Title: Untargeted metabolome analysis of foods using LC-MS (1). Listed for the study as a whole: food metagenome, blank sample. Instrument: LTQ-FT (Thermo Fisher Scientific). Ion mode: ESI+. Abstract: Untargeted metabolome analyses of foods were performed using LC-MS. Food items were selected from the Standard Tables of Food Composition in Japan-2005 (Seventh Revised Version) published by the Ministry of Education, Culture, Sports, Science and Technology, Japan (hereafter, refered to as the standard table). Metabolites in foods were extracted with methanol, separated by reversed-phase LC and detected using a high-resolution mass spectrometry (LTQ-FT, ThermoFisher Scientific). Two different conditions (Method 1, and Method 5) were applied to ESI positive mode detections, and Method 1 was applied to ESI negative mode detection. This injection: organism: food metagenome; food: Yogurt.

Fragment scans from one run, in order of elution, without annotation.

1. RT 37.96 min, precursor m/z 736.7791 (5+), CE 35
strong (>30%): 718.786 934.297 958.173
medium (5-30%): 405.935 527.415 642.401 700.850 760.636 789.772 810.532 811.563 867.153 951.827 957.515 1013.859 1052.374 1867.536 1892.582 1978.906 1995.497
weak (<5%): 1053.061 1999.397

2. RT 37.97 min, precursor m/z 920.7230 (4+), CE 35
strong (>30%): 527.448 810.536 1052.289
medium (5-30%): 528.474 811.535 843.437 951.858 957.947 1001.125 1001.782 1073.833 1153.593 1154.737 1323.620 1436.043
weak (<5%): 725.464 867.023 1038.607 1155.590

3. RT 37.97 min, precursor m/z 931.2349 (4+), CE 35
strong (>30%): 860.424 869.951 894.707 1159.614 1192.638
medium (5-30%): 745.630 769.279 798.523 865.482 890.161 989.150 1092.856 1136.037 1144.557 1289.979
weak (<5%): 817.447 852.146 997.505 1153.448

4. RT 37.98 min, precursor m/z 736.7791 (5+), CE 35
strong (>30%): 718.493 957.660
medium (5-30%): 405.843 527.367 700.739 711.080 760.487 775.282 789.394 810.553 867.080 934.078 951.697 1052.096 1073.619 1910.002 1924.616 1948.132 1949.503 1954.394 1963.906 1977.332 1984.989 1993.164
weak (<5%): 784.609 859.541 882.878 932.355 1024.069 1859.842

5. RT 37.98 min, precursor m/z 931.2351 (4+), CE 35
strong (>30%): 860.319 894.704 1159.495 1192.559
medium (5-30%): 745.457 769.311 798.276 817.187 865.347 869.786 890.182 989.144 997.435 1092.920 1136.056 1144.529 1153.457 1289.728 1290.368 1920.435
weak (<5%): 1065.178 1160.239

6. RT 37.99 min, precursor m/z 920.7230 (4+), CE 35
strong (>30%): 527.366 810.518 1052.109 1052.820
medium (5-30%): 528.392 725.487 811.503 812.541 843.626 844.479 859.470 860.331 951.974 957.991 980.910 1001.263 1002.087 1035.628 1036.724 1039.588 1046.422 1074.036 1074.826 1153.610 1154.594 1155.805 1266.977 1294.993 1323.458 1324.288 1436.599 1910.738 1930.986 1988.242 1999.183
weak (<5%): 1295.896

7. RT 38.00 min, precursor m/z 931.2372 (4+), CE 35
strong (>30%): 860.436 894.788 1159.587 1192.684
medium (5-30%): 745.610 769.359 798.348 817.461 852.329 865.432 869.937 890.274 955.428 989.269 997.508 1092.865 1135.885 1136.776 1144.577 1289.986 1981.476 1982.774 1997.873
weak (<5%): 1145.699 1153.574

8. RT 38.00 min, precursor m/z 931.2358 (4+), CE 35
strong (>30%): 860.340 894.602 1159.452 1192.478 1996.755
medium (5-30%): 745.603 798.242 817.266 865.349 869.813 890.210 955.304 983.099 989.103 997.517 1092.758 1135.994 1144.594 1289.969 1983.754 1991.342 1994.218 1998.890
weak (<5%): 769.273 852.095 885.382 1054.367 1145.581 1153.405 1941.111 1948.071

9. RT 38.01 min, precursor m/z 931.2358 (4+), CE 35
strong (>30%): 860.508 894.798 1159.698 1192.767
medium (5-30%): 745.943 769.371 798.405 817.515 865.466 870.049 890.362 989.044 1092.931 1136.228 1144.611 1145.567 1290.458 1944.258 1999.520
weak (<5%): 997.481 1950.590 1998.684

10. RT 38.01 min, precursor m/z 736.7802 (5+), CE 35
strong (>30%): 718.508 774.697 957.598
medium (5-30%): 405.806 527.386 591.922 686.484 687.359 700.659 710.651 789.241 810.566 817.381 846.080 866.890 874.253 874.950 934.011 951.769 1065.766 1066.521 1908.743 1922.037 1943.842 1946.339 1951.019 1952.127 1958.455 1982.499 1992.518 1993.378 1994.416 1995.437 1996.600 1998.322 1999.511

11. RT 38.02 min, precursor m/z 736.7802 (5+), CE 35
strong (>30%): 718.775 957.974
medium (5-30%): 405.751 406.371 527.355 642.457 700.927 789.431 810.487 811.544 867.133 934.097 934.729 952.000 1013.857 1052.401 1973.029 1977.601 1981.289
weak (<5%): 1073.924

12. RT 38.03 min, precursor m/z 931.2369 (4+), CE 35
strong (>30%): 860.440 894.711 1159.691 1192.641 1964.006
medium (5-30%): 745.685 769.509 798.361 817.419 854.498 865.409 869.979 885.654 890.316 988.947 997.523 1092.757 1135.968 1144.556 1153.603 1289.955 1941.770 1955.602 1961.056 1977.669 1980.398 1991.485
weak (<5%): 852.296 887.816 989.567 1936.506 1947.572 1995.192

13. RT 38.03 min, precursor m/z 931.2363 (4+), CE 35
strong (>30%): 860.297 894.630 1159.463 1192.594
medium (5-30%): 745.586 769.174 798.283 817.163 852.308 865.395 869.900 890.141 989.243 997.626 1092.746 1136.051 1144.562 1289.767 1939.488
weak (<5%): 739.799 866.410 983.103 1916.030 1965.575 1993.693

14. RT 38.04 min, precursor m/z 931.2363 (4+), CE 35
strong (>30%): 860.517 894.859 1159.787 1192.854
medium (5-30%): 745.818 769.562 798.252 852.434 870.083 890.426 989.339 997.567 1092.781 1136.142 1144.524 1290.133 1928.574 1941.783 1947.959
weak (<5%): 817.332 865.533 1992.211 1998.948

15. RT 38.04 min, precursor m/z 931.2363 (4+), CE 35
strong (>30%): 860.163 894.511 1159.261 1192.320
medium (5-30%): 739.538 745.531 798.253 817.360 865.235 869.696 889.942 989.014 997.582 1092.754 1135.650 1144.583 1153.365 1289.760 1863.035 1869.215 1961.560 1963.094 1965.249 1965.932 1985.274 1992.141 1992.970 1996.763
weak (<5%): 769.148 960.243 1132.003 1892.700 1950.262 1980.019

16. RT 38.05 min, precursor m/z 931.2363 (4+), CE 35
strong (>30%): 860.606 894.879 1159.871
medium (5-30%): 745.711 769.480 798.711 817.524 865.469 870.094 890.370 989.240 1093.108 1136.036 1136.802 1144.580 1145.592 1192.556 1193.159 1943.042 1961.536 1967.597 1975.352 1979.279
weak (<5%): 866.211 1933.172

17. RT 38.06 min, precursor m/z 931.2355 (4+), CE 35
strong (>30%): 860.527 894.792 1159.855 1192.719
medium (5-30%): 745.742 769.489 798.359 852.223 870.050 890.297 989.333 997.425 1092.906 1135.889 1144.582 1159.216 1290.046 1885.852 1980.369 1999.361
weak (<5%): 817.359 865.739 1136.634 1924.773 1946.869

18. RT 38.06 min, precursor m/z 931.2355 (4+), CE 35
strong (>30%): 1987.501
medium (5-30%): 860.118 894.518 1159.292 1192.302 1881.615 1980.819 1994.612 1995.444 1999.257
weak (<5%): 1144.594

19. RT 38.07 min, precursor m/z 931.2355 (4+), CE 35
strong (>30%): 860.351 860.989 870.157 894.879 1159.870 1192.925 1968.603 1989.836
medium (5-30%): 745.768 769.341 798.322 799.126 817.489 852.418 865.579 885.991 890.244 989.746 997.543 1092.898 1132.830 1136.083 1136.962 1144.589 1145.615 1290.513 1881.364 1946.448 1960.084 1965.825 1967.098 1972.976 1986.588 1999.816
weak (<5%): 983.256 1987.463

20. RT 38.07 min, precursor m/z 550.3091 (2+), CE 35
strong (>30%): 436.365 515.459 532.819 644.558 758.445 794.435 871.681 907.424
medium (5-30%): 175.137 229.086 288.290 324.097 379.967 401.382 427.763 437.037 438.201 439.233 524.557 533.586 541.525 567.364 681.341 741.443 759.622 777.398 795.529 872.730 890.352 908.432
weak (<5%): 228.323 410.179 523.750 568.319 812.400

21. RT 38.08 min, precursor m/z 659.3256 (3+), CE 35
strong (>30%): 610.680 742.699 864.580
medium (5-30%): 475.360 493.347 576.925 579.941 604.373 605.041 647.602 678.279 743.542 865.191 915.244 916.042 1923.360 1947.203 1950.029 1951.573 1953.137 1967.230
weak (<5%): 249.099 498.291 770.445 1918.159

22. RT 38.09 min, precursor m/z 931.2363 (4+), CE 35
strong (>30%): 860.588 894.855 1159.672 1192.734
medium (5-30%): 745.777 769.437 798.461 817.882 865.523 869.668 870.309 890.426 989.300 997.451 1093.082 1144.584 1145.723 1160.412 1193.531 1887.095 1947.779 1986.789 1991.432 1995.504 1996.788 1999.460
weak (<5%): 852.391 955.644 983.223 1136.458 1290.042 1867.230 1950.741 1975.766 1993.014

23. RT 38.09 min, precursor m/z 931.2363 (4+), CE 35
strong (>30%): 860.135 894.492 1159.298 1192.358 1887.490 1916.747 1996.140
medium (5-30%): 745.519 769.191 798.089 869.743 890.047 988.932 997.617 1092.708 1135.658 1144.569 1289.707 1846.204 1867.278 1899.696 1903.744 1929.044 1935.505 1943.844 1947.843 1951.038 1967.991 1975.382 1979.906 1984.093 1984.966 1986.393 1990.399 1992.756 1996.802

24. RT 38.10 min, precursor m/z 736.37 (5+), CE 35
strong (>30%): 710.896 774.658 874.278 1065.783 1910.348 1972.263 1982.637 1995.054
medium (5-30%): 516.854 591.952 633.046 687.296 690.433 775.569 817.185 846.079 953.129 1030.171 1902.355 1932.241 1944.670 1947.348 1953.746 1975.192 1981.353 1985.611 1987.190 1988.388 1996.053 1999.637
weak (<5%): 701.703 704.909 1971.076 1998.384

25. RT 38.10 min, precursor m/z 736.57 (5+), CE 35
strong (>30%): 710.991 774.684 874.348 1991.139
medium (5-30%): 516.878 591.911 633.118 687.376 690.662 705.032 775.583 817.433 846.186 953.277 1030.290 1065.556 1066.186 1948.645 1966.529 1969.516 1971.807 1974.951 1983.586 1984.215 1998.008
weak (<5%): 725.932 938.303 974.247 1031.015

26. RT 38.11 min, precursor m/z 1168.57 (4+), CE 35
strong (>30%): 1095.360 1135.837 1241.523 1309.189 1363.167 1460.189 1885.038 1922.579 1940.622 1960.529 1976.717 1993.539 1996.319
medium (5-30%): 798.067 860.146 1022.330 1129.984 1192.415 1281.141 1406.274 1411.306 1797.734 1880.134 1900.082 1906.844 1927.775 1935.745 1944.828 1961.601 1970.607 1974.540 1981.068 1987.941 1988.765 1991.656 1997.798

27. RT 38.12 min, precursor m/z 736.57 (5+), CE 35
strong (>30%): 711.013 774.764 874.318
medium (5-30%): 516.827 592.000 633.125 687.389 817.298 846.069 953.350 973.878 1030.137 1065.880 1066.671 1928.245 1936.459 1940.365 1957.830 1974.029
weak (<5%): 690.557 1950.009 1971.892 1991.282 1996.927

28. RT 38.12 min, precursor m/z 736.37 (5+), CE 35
strong (>30%): 516.854 710.843 774.657 874.292
medium (5-30%): 592.046 633.143 687.244 711.495 775.566 817.184 846.050 952.928 973.834 1030.199 1065.658 1066.362 1927.968 1951.590 1954.308 1959.554 1978.624
weak (<5%): 705.055 869.820 953.678 1868.308 1968.862 1982.924 1993.322

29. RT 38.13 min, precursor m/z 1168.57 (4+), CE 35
strong (>30%): 1095.384 1309.169 1363.233 1979.433
medium (5-30%): 798.310 860.325 1022.449 1135.885 1241.613 1260.338 1406.364 1460.225 1859.764 1895.096 1906.260 1926.658 1934.276 1938.125 1951.060 1951.729 1954.258 1962.772 1963.847 1964.926 1970.057 1976.369 1977.591 1978.361 1980.911 1981.970 1984.550 1986.421 1991.669 1999.365
weak (<5%): 954.340 1959.225

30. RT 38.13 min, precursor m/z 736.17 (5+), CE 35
strong (>30%): 710.804 774.491 874.168 1065.859 1930.892 1943.396 1955.042
medium (5-30%): 516.897 591.819 632.940 687.154 775.203 817.191 846.045 859.699 953.272 1030.273 1887.754 1902.171 1924.925 1946.466 1947.693 1960.212 1963.229 1974.453 1980.551 1984.376 1988.635 1990.108 1992.437 1996.968 1998.242
weak (<5%): 726.203 908.482 1892.667 1967.939

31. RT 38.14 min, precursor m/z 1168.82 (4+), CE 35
strong (>30%): 1095.520 1241.686 1309.293 1363.350 1406.342 1460.380 1983.528
medium (5-30%): 769.310 798.090 860.620 982.173 1022.652 1055.017 1096.302 1135.956 1192.520 1260.285 1295.755 1314.291 1357.348 1411.151 1915.724 1922.279 1932.397 1933.747 1945.041 1958.935 1972.116 1978.346 1980.562 1986.489 1987.360 1992.712 1998.358
weak (<5%): 1862.139 1990.716

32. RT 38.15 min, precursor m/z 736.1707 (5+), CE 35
strong (>30%): 516.867 711.127 774.545 775.190 874.327
medium (5-30%): 591.811 633.176 687.312 690.723 817.279 838.651 846.032 953.259 973.784 1030.416 1065.583 1066.281 1920.248 1957.763 1968.763 1973.660 1977.823 1993.079 1994.812 1996.505 1999.544
weak (<5%): 610.912 810.750 887.358 954.205 1884.109

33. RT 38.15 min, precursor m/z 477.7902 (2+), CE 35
strong (>30%): 412.362 710.481
medium (5-30%): 355.781 398.289 403.632 468.990 711.485
weak (<5%): 362.813 724.508 823.606

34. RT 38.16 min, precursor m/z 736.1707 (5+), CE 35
strong (>30%): 516.827 710.827 774.696 874.260 1065.851 1975.058
medium (5-30%): 591.974 633.141 687.063 687.767 690.258 711.683 725.900 817.357 838.819 846.021 953.025 973.614 1030.351 1066.720 1900.415 1949.980 1952.877 1980.074 1984.758 1993.437
weak (<5%): 701.940 775.591 1995.883

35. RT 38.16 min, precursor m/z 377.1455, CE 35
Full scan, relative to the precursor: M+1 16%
strong (>30%): 243.084
medium (5-30%): 359.227

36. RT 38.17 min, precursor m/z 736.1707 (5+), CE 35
strong (>30%): 633.040 710.821 774.601 874.138 1065.787
medium (5-30%): 516.788 591.747 687.158 690.520 725.763 817.202 846.087 953.121 953.745 973.768 1030.038 1890.579 1900.093 1921.499 1934.283 1941.210 1943.486 1950.043 1964.359 1966.893 1970.019 1971.046 1973.780 1977.294 1980.655 1981.922 1985.007 1987.841 1992.268 1995.972 1998.439

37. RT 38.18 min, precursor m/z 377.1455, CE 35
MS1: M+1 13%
strong (>30%): 243.082
medium (5-30%): 359.200

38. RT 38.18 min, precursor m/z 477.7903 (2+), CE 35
strong (>30%): 412.387 710.500
medium (5-30%): 355.854 362.732 398.347 403.646 468.957 711.606
weak (<5%): 724.473 823.569

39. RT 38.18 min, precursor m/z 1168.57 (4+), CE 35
strong (>30%): 1095.345 1241.504 1309.163 1363.184 1406.137 1460.142 1962.657 1986.979
medium (5-30%): 1022.362 1096.387 1135.819 1192.430 1227.269 1295.617 1314.050 1378.214 1891.297 1895.305 1909.211 1912.160 1913.015 1914.136 1929.413 1941.442 1943.753 1963.600 1965.863 1981.218 1982.445 1985.750 1988.549 1990.307 1992.575 1994.554 1996.551 1997.606

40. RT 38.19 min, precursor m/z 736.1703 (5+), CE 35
strong (>30%): 710.871 774.607 874.125 1065.719
medium (5-30%): 516.742 591.813 632.956 687.224 817.051 845.864 953.064 973.714 1030.187 1808.830 1916.723 1939.406 1956.134 1973.194 1975.490 1981.347 1983.083 1987.129 1989.286 1993.740 1998.624
weak (<5%): 690.551 1896.430
